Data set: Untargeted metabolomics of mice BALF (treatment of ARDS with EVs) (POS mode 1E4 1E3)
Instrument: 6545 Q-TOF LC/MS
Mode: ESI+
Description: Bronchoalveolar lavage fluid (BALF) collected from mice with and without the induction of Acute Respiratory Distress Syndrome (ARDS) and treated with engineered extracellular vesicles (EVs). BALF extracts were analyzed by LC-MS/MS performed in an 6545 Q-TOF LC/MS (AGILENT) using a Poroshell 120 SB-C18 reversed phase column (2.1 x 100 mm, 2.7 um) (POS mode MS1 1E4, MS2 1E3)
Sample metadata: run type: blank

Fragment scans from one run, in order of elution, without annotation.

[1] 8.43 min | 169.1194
119.008,1000 136.930,842 133.024,624 88.998,409 90.946,226 169.119,220 103.015,199 159.917,187 132.982,139 60.936,135 101.006,116 107.009,115 119.976,112 151.023,111 134.896,98 75.003,98 93.006,95 108.979,87 78.985,87 118.920,86 106.938,83 121.010,83

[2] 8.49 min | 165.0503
88.968,1000 100.932,783 56.942,660 86.952,563 101.007,272 117.030,268 68.982,223 103.013,176 132.957,163 104.992,137 132.987,135 102.969,105 133.026,103 132.900,95 121.094,91 147.004,91 84.957,91 147.039,74 101.940,65 84.966,52 153.022,49 80.980,39

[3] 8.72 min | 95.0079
95.009,1000 76.998,163 85.991,142 64.995,56 79.001,41 92.991,40 75.000,16 77.033,5

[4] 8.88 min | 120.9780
88.953,1000 102.970,339 120.979,270 84.960,265 103.004,182 93.013,173 111.979,87 103.035,60 89.977,56 92.986,45 106.984,39 91.033,35 75.001,20 58.942,20

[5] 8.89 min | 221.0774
84.959,1000 112.990,942 170.985,708 177.948,648 128.986,583 171.012,521 156.943,518 173.057,470 116.971,448 158.972,411 92.951,397 156.962,356 161.024,335 115.075,270 221.075,260 104.991,233 136.926,229 175.021,189 176.930,162 146.956,146 96.959,123 176.962,119

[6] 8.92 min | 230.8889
198.938,1000 230.888,786 198.985,379 84.958,166 171.040,159 214.919,128 213.010,124 180.972,98 151.149,80 201.004,68 168.979,67 212.915,67 121.025,65 185.008,64 163.903,64 181.007,50 166.953,49 212.937,44 92.012,40 212.957,39 169.955,29 200.058,25

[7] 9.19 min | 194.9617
162.990,1000 194.961,659 130.966,308 149.013,198 116.985,197 84.957,158 177.028,153 167.915,123 148.957,111 162.952,89 176.947,87 116.927,72 176.993,64 134.927,56 178.950,51 88.978,27 181.028,26 163.147,20 163.041,16 131.005,11

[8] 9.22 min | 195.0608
195.061,1000 162.989,529 116.984,260 177.032,208 130.965,164 157.901,157 84.959,150 186.054,107 149.014,56 163.975,51 148.957,44 155.958,40 177.147,25 175.000,22 176.951,19 177.225,12 117.093,11 84.989,6 155.984,5 157.955,5

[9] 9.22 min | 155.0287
95.008,1000 92.992,420 76.998,200 123.006,128 124.963,119 64.999,73 75.001,66 106.953,44 56.963,41 122.983,38 81.001,38 116.929,35 58.954,34 56.990,30 84.960,27 90.904,24 136.931,22 56.942,19 62.981,18 104.998,17 92.903,17 85.062,14

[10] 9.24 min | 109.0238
109.024,1000 79.012,235 84.960,192 92.983,177 80.990,64 95.009,50 93.025,11

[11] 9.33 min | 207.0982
84.958,1000 156.972,790 95.014,610 144.912,464 88.977,423 94.036,421 70.978,373 112.987,367 156.953,342 116.943,330 108.951,325 207.095,272 156.994,243 116.999,240 121.002,237 178.951,214 98.946,211 146.956,178 128.983,162 132.885,145 161.037,82 142.981,76

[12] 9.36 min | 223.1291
172.934,1000 172.952,879 191.031,793 105.032,727 190.942,636 112.989,519 161.033,489 142.942,460 146.973,401 192.915,342 104.077,294 191.016,215 191.055,207 192.972,161 205.047,154 186.968,121 204.979,97 163.152,82 191.098,76 208.760,63 153.025,57 147.008,53

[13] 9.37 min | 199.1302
84.959,1000 199.129,891 166.959,333 150.964,320 88.951,203 175.901,187 167.046,175 134.941,149 116.992,96 163.059,93 120.987,92 124.942,85 147.043,81 139.921,79 148.950,69 136.987,66 138.961,57 58.960,47 104.966,36 190.141,28 170.939,26 180.913,25

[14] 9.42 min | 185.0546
136.985,1000 166.997,478 122.967,441 133.023,297 152.978,284 106.976,238 121.003,226 123.944,222 153.029,205 84.959,202 121.097,194 110.959,171 55.052,170 120.952,167 156.960,164 134.977,161 137.038,157 112.964,151 92.947,146 149.181,145 142.950,123 135.022,101

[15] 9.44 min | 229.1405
229.139,1000 211.000,69 117.007,48 183.070,48 197.033,44 178.961,40 212.989,39 206.914,37 155.001,35 84.956,32 196.964,27 183.048,25 196.931,22 140.991,16 69.000,12 169.085,9

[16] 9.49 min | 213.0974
109.100,1000 213.097,761 134.941,332 69.072,282 165.073,263 160.917,253 84.961,226 195.089,218 147.017,202 163.013,176 60.004,174 139.021,171 81.948,157 83.032,156 135.022,154 77.038,146 137.020,132 181.025,129 95.035,126 150.004,126 119.006,122 115.009,117

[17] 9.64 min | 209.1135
84.959,1000 145.010,843 190.964,770 176.960,679 209.113,634 161.036,605 61.038,549 191.050,462 180.955,461 107.085,458 190.942,455 133.027,454 172.958,450 112.967,449 158.976,432 144.964,425 154.957,346 160.953,339 105.030,317 88.978,227 176.990,196 163.022,190

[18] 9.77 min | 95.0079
95.008,1000 85.991,176 92.992,135 67.053,109 80.994,80 64.994,35 67.066,16 80.962,10 93.018,8

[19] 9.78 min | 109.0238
109.023,1000 79.012,393 84.958,344 86.961,102 95.007,94 101.008,78 99.954,55 64.998,53 64.976,46 81.068,26

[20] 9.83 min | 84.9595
84.959,1000 68.951,145 56.963,112 56.984,5

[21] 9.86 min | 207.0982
140.974,1000 142.899,812 68.981,777 84.959,723 70.978,550 110.948,550 112.964,491 111.988,482 89.058,470 156.998,446 174.963,420 179.883,418 130.934,322 192.110,308 159.919,267 207.099,254 188.940,233 189.008,198 128.985,191 142.935,143 140.998,98 181.147,38

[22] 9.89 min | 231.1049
84.959,1000 97.048,482 185.099,430 198.938,385 231.106,330 156.891,313 154.952,244 212.943,231 194.960,223 182.938,221 166.957,185 141.075,174 111.066,154 109.032,139 85.015,137 150.959,133 182.984,132 95.033,123 173.940,117 200.946,110 111.031,98 141.014,91

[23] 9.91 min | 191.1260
73.065,1000 101.059,582 84.959,252 126.982,131 98.986,130 172.929,102 57.032,92 128.944,90 154.970,89 133.022,70 148.113,65 114.969,55 158.961,50 60.987,46 130.952,45 144.962,43 173.004,43 145.016,38 51.937,36 68.980,35 127.003,34 161.036,34

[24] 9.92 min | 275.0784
73.064,1000 275.077,772 215.058,396 187.065,372 224.936,278 229.075,270 214.914,266 98.974,238 224.910,189 170.928,164 192.937,152 132.102,139 233.070,134 160.098,129 202.946,124 210.943,122 256.960,110 84.960,107 231.006,102 196.917,98 265.890,93 247.092,91

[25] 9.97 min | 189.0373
144.927,1000 84.958,829 138.978,651 97.061,622 140.973,588 98.971,464 156.959,442 156.990,344 138.958,332 152.978,308 184.926,260 112.966,256 130.085,249 85.023,241 141.043,222 112.989,197 189.037,154 133.913,124 139.051,80 98.105,59 141.018,23

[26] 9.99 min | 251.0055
251.006,1000 205.000,122 218.909,89 219.016,83 232.943,68 218.972,58 121.004,56 218.934,49 191.029,48 234.930,37 218.867,28 232.915,25 120.956,25 216.077,24 214.910,21 174.987,13 205.053,10 234.007,8 83.022,8 66.907,6 61.079,6

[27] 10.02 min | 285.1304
285.129,1000 234.949,441 208.949,237 216.937,232 194.995,211 207.935,191 206.996,179 252.954,171 214.942,157 241.892,146 88.949,141 253.092,129 267.880,105 147.980,103 149.079,98 206.978,98 234.905,88 174.949,87 111.010,83 252.934,80 240.922,76 235.059,75

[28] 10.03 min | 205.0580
154.974,1000 172.984,416 124.961,297 140.958,288 168.990,228 84.960,214 138.979,189 169.119,117 188.971,94 51.939,74 122.945,70 98.984,68 172.936,65 127.005,62 157.908,59 111.029,56 144.988,55 127.958,54 187.002,54 128.946,52 116.981,44 140.923,38

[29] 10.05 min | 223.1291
172.954,1000 191.103,943 131.000,756 164.932,673 84.957,585 208.951,522 187.110,517 104.963,491 81.033,377 180.997,374 61.039,337 191.011,294 204.980,278 132.002,255 177.096,252 190.961,219 156.957,156 161.028,132 176.915,122 190.943,121 88.036,103 187.232,96

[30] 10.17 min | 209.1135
209.114,1000 104.994,749 84.959,712 176.960,647 160.901,546 164.955,449 119.008,436 149.057,283 161.034,282 81.030,247 121.062,237 147.007,232 118.917,229 172.949,201 192.976,142 168.874,94 162.925,82 164.981,50 55.934,46 160.935,46 192.995,46 105.045,42

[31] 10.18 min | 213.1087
150.962,1000 162.934,552 163.015,522 83.020,517 213.108,498 134.939,453 133.003,362 99.025,349 180.970,343 84.960,337 182.938,272 148.960,267 152.932,260 183.932,206 177.026,204 142.944,146 183.092,142 194.901,134 82.944,113 93.069,95 176.985,89 85.962,88

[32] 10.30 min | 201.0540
134.958,1000 84.957,968 136.931,833 156.155,633 157.900,538 119.942,477 150.943,458 131.001,419 111.043,390 185.004,360 140.961,275 118.922,254 111.983,248 112.950,228 58.961,209 165.027,203 93.066,187 182.973,160 152.957,66 135.009,62 93.085,24

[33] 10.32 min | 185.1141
152.981,1000 135.018,762 136.984,699 122.966,624 153.027,561 105.009,524 55.016,460 55.054,393 110.957,379 152.897,332 166.996,302 127.004,291 185.112,256 121.004,224 163.976,214 133.026,174 106.974,169 137.036,153 138.922,123 176.938,65 136.077,45 133.043,43

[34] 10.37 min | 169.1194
119.010,1000 133.023,477 93.067,204 136.930,195 108.967,172 106.944,147 104.927,140 103.016,131 151.037,130 121.011,115 138.980,113 90.946,112 124.937,106 139.037,105 132.905,100 84.962,91 140.949,80 151.919,68 89.000,63 114.919,61 169.118,59 150.960,51

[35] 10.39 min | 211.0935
190.940,1000 166.940,882 84.959,764 180.926,681 135.915,671 149.056,609 132.970,562 192.966,506 178.927,486 180.988,470 178.941,428 118.930,413 191.016,365 192.985,350 105.031,344 160.991,320 192.936,295 117.029,263 168.138,222 147.038,201 116.985,177 182.939,176

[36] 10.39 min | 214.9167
84.959,1000 140.915,415 150.915,297 182.968,160 182.986,116 157.006,115 122.949,114 164.960,113 165.010,104 179.939,94 186.941,72 150.962,68 196.909,65 166.989,65 136.929,57 71.048,45 182.907,44 139.081,42 197.101,42 151.002,42 126.955,42 60.984,39

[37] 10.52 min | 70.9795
70.980,1000 68.961,714 53.037,706

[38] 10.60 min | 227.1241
84.960,1000 209.046,846 191.040,363 194.970,332 194.935,303 137.065,263 195.098,249 227.121,247 176.953,201 151.058,198 111.040,185 154.897,166 169.123,161 211.876,143 56.965,123 135.110,122 195.082,119 147.025,119 176.911,115 158.975,76 161.033,75 178.932,71

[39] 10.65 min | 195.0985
84.959,1000 148.958,127 116.988,106 177.031,71 163.056,70 162.931,67 163.012,62 122.940,54 104.990,53 130.964,50 111.084,43 184.915,39 167.084,38 147.021,32 166.919,30 116.931,29 133.004,27 58.959,27 166.969,22 150.098,20 133.054,12 117.014,12

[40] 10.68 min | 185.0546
122.968,1000 136.983,702 135.018,576 166.992,450 120.957,368 139.008,258 56.964,245 83.013,243 137.036,203 104.958,196 84.958,184 108.959,175 153.030,162 152.976,160 106.971,154 120.999,132 70.981,125 128.001,123 137.905,123 95.084,122 154.978,121 105.008,118

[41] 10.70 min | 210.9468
192.940,1000 210.946,687 192.045,291 178.980,266 172.969,262 178.904,179 193.000,175 193.044,139 178.960,137 185.950,119 109.064,115 171.003,71

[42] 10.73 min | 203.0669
152.977,1000 122.967,436 136.984,270 166.994,205 120.954,132 135.021,127 84.960,112 130.944,100 127.005,90 141.127,83 81.066,83 112.959,82 138.975,80 82.979,73 112.986,72 69.070,71 170.986,62 88.960,52 127.953,48 132.955,41 185.006,35 88.986,34

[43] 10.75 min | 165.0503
88.969,1000 100.933,978 56.941,484 117.030,310 86.953,226 68.982,225 132.901,177 103.013,118 84.958,116 74.953,105 101.008,68 133.024,60 123.983,57 108.938,49 147.041,43 91.052,39 73.010,35 126.952,34 140.979,29 91.018,25 132.989,20 72.936,20

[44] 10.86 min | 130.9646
84.959,1000 130.965,459 86.971,110 102.947,84 85.028,78 98.953,74 74.937,70

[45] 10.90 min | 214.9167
140.916,1000 84.959,663 182.961,365 116.989,269 164.923,254 164.960,249 160.910,204 196.981,189 169.028,173 170.928,172 67.053,168 103.031,165 108.963,154 148.964,150 214.918,143 202.874,107 54.943,99 96.923,89 196.935,62 83.058,62 151.033,47 136.930,43

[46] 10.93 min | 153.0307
153.031,1000 120.980,656 135.027,195 121.005,182 121.018,131 134.958,96 77.018,87 122.968,81 134.992,76 88.952,60 84.959,58 83.008,53 116.982,49 121.044,48 121.097,14 89.122,11 121.067,11 122.990,10

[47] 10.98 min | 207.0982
84.959,1000 174.952,831 178.906,694 156.966,618 174.966,611 121.025,412 142.984,393 207.100,378 161.115,302 156.997,293 161.020,285 189.009,240 150.913,218 51.937,205 151.109,158 108.950,157 178.934,92 171.048,74 157.011,63 178.964,53 175.010,46 161.046,43

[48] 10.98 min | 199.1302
84.959,1000 134.941,384 150.963,366 199.129,236 164.933,201 74.997,198 156.972,185 170.972,166 105.010,136 166.960,122 94.915,115 150.999,113 120.954,100 180.975,93 124.937,91 146.969,89 154.970,77 88.976,77 167.045,76 134.970,76 135.017,67 98.955,62

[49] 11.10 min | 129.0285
97.005,1000 56.940,634 79.013,398 109.023,346 102.969,323 55.934,272 68.981,232 83.008,226 116.927,204 84.958,192 127.054,115 84.921,100 76.997,91 72.938,85 81.952,69 100.929,49 69.067,31 103.009,24 107.007,21 97.052,20 109.049,20 83.042,14

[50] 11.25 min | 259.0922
181.053,1000 67.054,987 194.935,747 224.134,719 131.028,576 194.907,542 208.981,539 84.955,450 227.853,414 198.930,404 240.934,316 196.944,301 250.924,280 214.915,278 224.912,265 176.966,250 195.902,237 197.936,205 144.924,203 79.050,149 214.068,132 222.936,63

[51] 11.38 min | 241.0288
145.938,1000 176.949,974 190.937,872 172.954,811 191.001,737 222.904,714 134.882,687 191.023,667 69.071,625 119.928,589 209.114,527 103.052,493 191.051,483 185.093,379 164.940,361 233.868,307 56.965,285 147.838,265 84.959,190 149.088,152 124.013,142 134.904,81

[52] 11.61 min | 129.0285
129.030,1000 97.002,187 100.931,154 85.014,63 109.021,53 84.959,30 56.943,13

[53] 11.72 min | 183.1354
183.136,1000 162.944,570 165.052,346 121.968,324 147.037,271 133.026,259 134.997,217 165.124,194 150.920,187 120.956,134 119.011,129 76.927,105 118.963,91 165.007,78 126.952,67 122.991,63 134.916,59 82.978,47 158.102,44 148.007,40 54.909,38 119.854,38

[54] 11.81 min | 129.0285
97.003,1000 76.998,387 56.942,328 83.008,214 59.006,204 73.026,203 129.025,108 72.939,104 74.948,70 84.959,62 109.029,50 69.077,38 94.989,25 120.044,20 97.046,17 100.922,16

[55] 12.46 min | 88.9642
88.967,1000 56.003,349 86.954,204 57.071,180 60.985,145 56.942,50 56.025,19

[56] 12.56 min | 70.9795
70.979,1000 61.275,64

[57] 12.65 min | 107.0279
107.028,1000 75.001,170 74.929,98 100.928,38 97.956,27 59.006,25 89.019,11 88.952,9 81.947,7

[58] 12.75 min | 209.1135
119.011,1000 156.955,893 190.939,795 126.905,703 178.024,700 130.957,625 123.079,435 190.962,426 148.925,382 132.970,373 102.946,223 123.049,206 163.018,190 147.074,167 84.959,145 188.903,138 192.136,123 190.987,94 63.908,71 126.937,61 69.070,36 158.980,36

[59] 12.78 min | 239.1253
160.936,1000 188.899,759 84.959,543 70.977,404 112.971,399 163.072,382 189.013,340 162.935,265 97.101,251 207.871,246 202.980,184 188.970,160 174.953,155 178.950,74 122.998,42 188.952,24 84.994,18

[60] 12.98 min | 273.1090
196.139,1000 273.109,858 126.102,257 162.934,242 222.950,240 256.162,240 201.916,237 231.187,234 138.095,228 188.985,219 226.959,202 211.908,196 151.146,172 254.953,164 210.817,152 84.958,135 209.025,131 136.877,122 140.915,114 195.132,111 111.107,102 194.160,73

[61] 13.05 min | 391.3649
391.364,1000 149.023,184 373.188,150 157.997,114 57.075,108 347.219,107 274.879,99 355.876,97 235.132,91 359.183,88 312.964,82 313.034,80 345.149,76 148.937,70 191.029,61 261.088,50 209.086,47 294.892,41 347.123,39 125.060,35 288.973,31 363.055,26

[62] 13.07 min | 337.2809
180.136,1000 291.050,170 83.009,103 203.039,96 58.062,65 140.142,55 99.077,52 167.108,47 305.132,47 274.054,46 258.968,44 304.926,43 305.163,41 186.960,40 263.158,38 261.179,36 305.021,36 224.914,36 278.136,36 245.002,34 280.946,34 263.056,33

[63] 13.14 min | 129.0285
129.030,1000 97.003,109 100.932,103 56.963,56 109.023,44 100.953,29 84.961,13 101.009,11
